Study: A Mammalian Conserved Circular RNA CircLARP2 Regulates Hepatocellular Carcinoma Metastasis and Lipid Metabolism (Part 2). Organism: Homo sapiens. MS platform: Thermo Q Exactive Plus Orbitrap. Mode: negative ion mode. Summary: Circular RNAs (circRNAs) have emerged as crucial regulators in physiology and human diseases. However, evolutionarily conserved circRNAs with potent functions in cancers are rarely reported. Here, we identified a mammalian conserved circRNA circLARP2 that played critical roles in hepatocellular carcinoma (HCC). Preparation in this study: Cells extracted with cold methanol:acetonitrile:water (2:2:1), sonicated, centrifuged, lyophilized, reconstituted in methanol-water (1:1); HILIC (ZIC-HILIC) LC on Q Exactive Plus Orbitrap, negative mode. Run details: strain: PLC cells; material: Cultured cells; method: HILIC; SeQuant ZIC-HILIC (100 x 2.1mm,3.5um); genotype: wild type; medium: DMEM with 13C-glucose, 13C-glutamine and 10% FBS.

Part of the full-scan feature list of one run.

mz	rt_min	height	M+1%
352.912	13.75	1.8e5	-
480.852	13.75	1.8e5	-
510.871	13.75	9.6e5	25
173.030	13.75	8.7e5	13
408.934	13.75	5.9e5	34
578.859	13.75	5.5e5	27
612.809	13.75	4.7e5	-
614.804	13.75	3.7e5	-
476.921	13.75	3.4e5	-
680.796	13.75	2.4e5	-
332.896	13.75	2.4e5	-
175.969	13.75	2.0e5	-
351.904	13.75	1.8e5	-
189.929	13.75	1.7e5	-
476.834	13.75	9.8e5	17
544.822	13.75	9.2e5	-
143.924	13.75	8.5e5	-
374.896	13.75	7.7e5	21
546.817	13.75	7.0e5	-
155.979	13.75	4.3e5	-
150.934	13.75	3.6e5	-
148.949	13.75	3.4e5	-
182.900	13.75	2.9e5	-
548.814	13.75	2.9e5	-
318.875	13.75	2.7e5	-
282.899	13.75	2.6e5	-
660.800	13.75	2.4e5	-
188.888	13.75	2.3e5	-
106.926	13.75	2.3e5	-
480.826	13.75	2.3e5	-
694.748	13.75	2.2e5	-
258.979	13.75	2.0e5	-
464.852	13.75	1.9e5	-
446.876	13.75	1.7e5	-
246.904	13.75	1.7e5	-
148.939	13.76	1.0e6	-
136.894	13.76	7.7e5	-
284.886	13.76	7.7e5	-
294.926	13.76	5.9e5	-
244.909	13.76	5.7e5	-
310.902	13.76	4.6e5	-
196.922	13.76	4.4e5	-
150.916	13.76	4.3e5	-
206.874	13.76	4.1e5	-
309.905	13.76	3.4e5	-
408.847	13.76	3.1e5	-
312.865	13.76	2.8e5	-
216.914	13.76	2.8e5	-
662.823	13.76	2.8e5	-
115.929	13.76	2.7e5	-
356.907	13.76	2.7e5	-
214.911	13.76	2.6e5	-
410.842	13.76	2.6e5	-
508.848	13.76	2.5e5	-
514.893	13.76	2.5e5	-
286.882	13.76	2.4e5	-
490.785	13.76	2.3e5	-
626.760	13.76	2.3e5	-
624.764	13.76	2.3e5	-
678.772	13.76	2.3e5	-
530.843	13.76	2.3e5	-
692.752	13.76	2.0e5	-
612.781	13.76	1.9e5	-
594.809	13.76	1.9e5	-
680.769	13.76	1.8e5	-
726.791	13.76	1.7e5	-
594.836	13.76	4.7e5	-
492.899	13.76	4.3e5	-
145.919	13.76	3.3e5	-
264.915	13.76	2.6e5	-
640.830	13.76	2.5e5	-
152.880	13.76	1.7e5	-
252.860	13.76	1.7e5	-
262.900	13.76	1.7e5	-
526.849	13.77	1.1e6	12
504.854	13.77	1.1e6	21
606.792	13.77	9.5e5	19
330.872	13.77	8.6e5	-
424.911	13.77	8.4e5	24
145.941	13.77	6.8e5	-
193.926	13.77	6.6e5	16
542.797	13.77	6.2e5	-
572.842	13.77	5.1e5	-
354.911	13.77	5.1e5	-
592.812	13.77	4.8e5	-
674.779	13.77	4.4e5	-
402.917	13.77	4.1e5	-
298.865	13.77	3.9e5	-
250.864	13.77	3.7e5	-
296.870	13.77	3.7e5	-
462.855	13.77	3.5e5	-
544.794	13.77	3.3e5	-
610.785	13.77	3.3e5	-
476.807	13.77	3.1e5	-
676.775	13.77	3.0e5	-
261.914	13.77	2.9e5	-
150.884	13.77	2.7e5	-
138.892	13.77	2.6e5	-
488.790	13.77	2.5e5	-
622.857	13.77	2.3e5	-
